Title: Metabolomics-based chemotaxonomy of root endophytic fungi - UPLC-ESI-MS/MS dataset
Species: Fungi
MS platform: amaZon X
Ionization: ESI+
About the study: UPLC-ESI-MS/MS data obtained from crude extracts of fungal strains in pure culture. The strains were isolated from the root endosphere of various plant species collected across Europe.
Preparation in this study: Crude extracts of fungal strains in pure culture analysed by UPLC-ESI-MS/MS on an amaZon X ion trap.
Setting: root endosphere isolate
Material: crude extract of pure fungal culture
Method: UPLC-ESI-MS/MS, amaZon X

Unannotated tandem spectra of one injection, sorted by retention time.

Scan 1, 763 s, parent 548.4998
488.274:100 489.261:38 490.245:22 385.227:8 325.141:4 487.440:3

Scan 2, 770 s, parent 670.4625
650.665:100 443.196:82 651.573:41 651.269:24 444.223:22 652.324:18 632.537:18 652.620:17 383.175:16 481.211:13 609.297:13 653.448:13 397.224:12 635.340:12

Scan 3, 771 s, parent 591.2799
411.336:100 412.306:31 429.333:23 430.320:7 553.355:7 554.355:6 589.407:3

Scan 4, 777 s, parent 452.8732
312.359:100 313.338:24 310.365:10 184.214:4

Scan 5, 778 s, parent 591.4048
411.341:100 553.340:54 412.375:29 589.365:28 554.399:23 429.366:22 236.097:16 572.308:11 573.328:10 431.173:10 574.311:10 574.926:8 383.188:7 441.350:7

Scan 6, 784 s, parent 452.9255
312.345:100 309.131:23 325.093:18 313.378:17 413.188:15 411.160:15 310.349:12 295.098:12 431.869:8 435.275:7 433.501:6 433.172:6 172.219:5 410.216:5

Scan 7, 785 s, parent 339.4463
321.272:100 303.274:41 322.312:22 304.218:11 227.186:11 269.187:8 255.180:7 213.116:7 283.187:7 209.198:7 241.150:6 167.167:6 149.163:6 171.167:5

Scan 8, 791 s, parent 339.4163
321.280:100 303.262:30 255.172:7 322.138:6 304.180:5 213.207:5 219.203:4 143.128:4 186.241:4 296.305:4 214.147:4 241.225:4 149.127:4 199.194:3

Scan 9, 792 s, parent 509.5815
493.302:100 197.045:28 492.334:13 421.325:13 492.930:12 494.172:10 494.390:10 410.256:10 467.304:10 335.162:8 313.307:8 450.237:7 391.205:7 253.076:7

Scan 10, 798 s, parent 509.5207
197.032:100 195.044:87 449.339:69 493.204:64 491.297:59 426.151:53 363.190:48 493.438:47 327.146:41 489.332:27 226.913:27 253.014:25 399.228:25 418.371:24

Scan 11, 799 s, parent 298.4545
210.042:100 225.146:99 148.106:94 281.121:76 279.232:71 134.121:70 296.099:70 211.056:67 213.174:47 169.991:45 241.112:44 174.953:43 268.180:41 224.095:40

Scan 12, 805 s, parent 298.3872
148.116:100 227.166:74 185.055:59 129.053:48 240.151:45 237.147:44 279.102:42 268.242:42 239.144:40 145.094:38 133.986:37 256.116:34 149.167:34 210.072:32

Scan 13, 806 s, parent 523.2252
209.029:100 463.261:83 211.066:54 267.105:28 464.243:24 265.050:19 365.270:16 403.174:11 313.320:9 210.021:8 212.076:6 506.282:5 366.267:5 266.094:5

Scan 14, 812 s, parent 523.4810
211.007:100 267.044:49 505.322:32 465.371:30 313.361:26 460.085:25 363.242:24 445.397:22 394.303:21 351.162:21 465.084:21 463.193:18 380.370:17 313.187:17

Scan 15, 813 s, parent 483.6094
227.066:100 171.038:20 189.016:13 228.075:9 324.027:4

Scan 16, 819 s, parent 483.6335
227.070:100 465.280:32 466.274:22 171.067:19 423.211:15 189.056:13 228.118:11 467.218:10 424.231:9 153.060:7 425.225:7 343.153:5 448.287:5 406.215:4

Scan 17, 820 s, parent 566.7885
387.233:100 341.306:71 387.736:54 388.236:39 385.792:12 388.705:9 342.249:9 359.133:7 389.180:7 507.276:7 415.130:6 435.251:5 342.413:4 386.291:3

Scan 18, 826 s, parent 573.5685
512.287:100 513.289:35 385.119:17 455.308:16 556.501:14 285.126:10 393.259:10 554.377:9 529.605:8 527.491:7 518.948:6 525.899:6 348.976:6 400.147:6

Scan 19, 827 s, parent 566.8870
551.355:100 551.015:27 327.178:17 507.352:7 221.059:7 547.406:5 177.080:5 313.039:5 463.314:4 511.440:4 505.303:4 357.289:4 357.056:4 557.335:3

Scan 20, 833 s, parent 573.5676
512.323:100 513.384:37 529.295:32 385.144:32 555.293:25 557.191:25 556.348:24 515.329:22 326.116:19 536.300:18 455.178:17 426.340:17 539.451:13 411.983:13

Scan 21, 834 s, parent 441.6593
287.191:100 423.343:76 191.116:72 189.107:68 235.098:66 241.169:66 233.123:56 394.119:56 269.217:46 131.108:41 187.198:40 285.137:37 159.129:36 366.334:35

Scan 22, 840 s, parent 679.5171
505.260:100 491.323:95 423.163:61 377.318:31 506.296:31 492.271:20 424.103:9 659.363:8 213.057:8 249.051:8 395.282:8 660.541:7 227.107:7 378.327:6

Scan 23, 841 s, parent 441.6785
423.332:100 422.369:98 424.323:95 345.251:78 331.227:68 197.146:41 401.298:40 217.109:39 235.083:37 287.109:37 407.480:37 201.181:36 229.020:35 378.181:34

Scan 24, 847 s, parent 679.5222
505.314:100 491.330:95 377.267:67 423.204:57 659.471:24 677.391:20 492.328:19 506.307:19 660.439:14 378.266:14 395.308:11 211.084:10 396.294:10 249.123:9

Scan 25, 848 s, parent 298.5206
279.212:100 241.134:77 280.243:69 269.303:68 156.991:65 227.272:62 183.991:51 159.178:48 143.097:36 169.176:36 173.147:33 181.990:32 226.241:27 215.928:26

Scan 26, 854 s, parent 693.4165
505.314:100 506.355:31 437.156:24 227.113:12 211.071:11 438.157:9 249.049:8

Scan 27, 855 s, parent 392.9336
149.006:100 279.005:73 166.994:32 281.085:21 260.883:12 280.017:12 259.956:10 150.037:8 113.135:8 167.957:3 282.117:3

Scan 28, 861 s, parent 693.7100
505.323:100 437.214:30 506.334:28 249.072:15 211.063:10 227.120:9 691.344:8 438.174:6 507.272:5 519.399:4 503.310:3 689.478:3

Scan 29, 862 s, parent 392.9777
148.992:100 279.003:63 167.010:27 281.108:25 150.021:16 347.223:7 113.119:6 260.101:6 280.028:5 373.204:5 261.141:5 268.032:4 259.870:4 355.250:4

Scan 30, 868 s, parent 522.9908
298.331:100 270.304:87 299.336:20 271.246:14 438.272:4 463.418:3
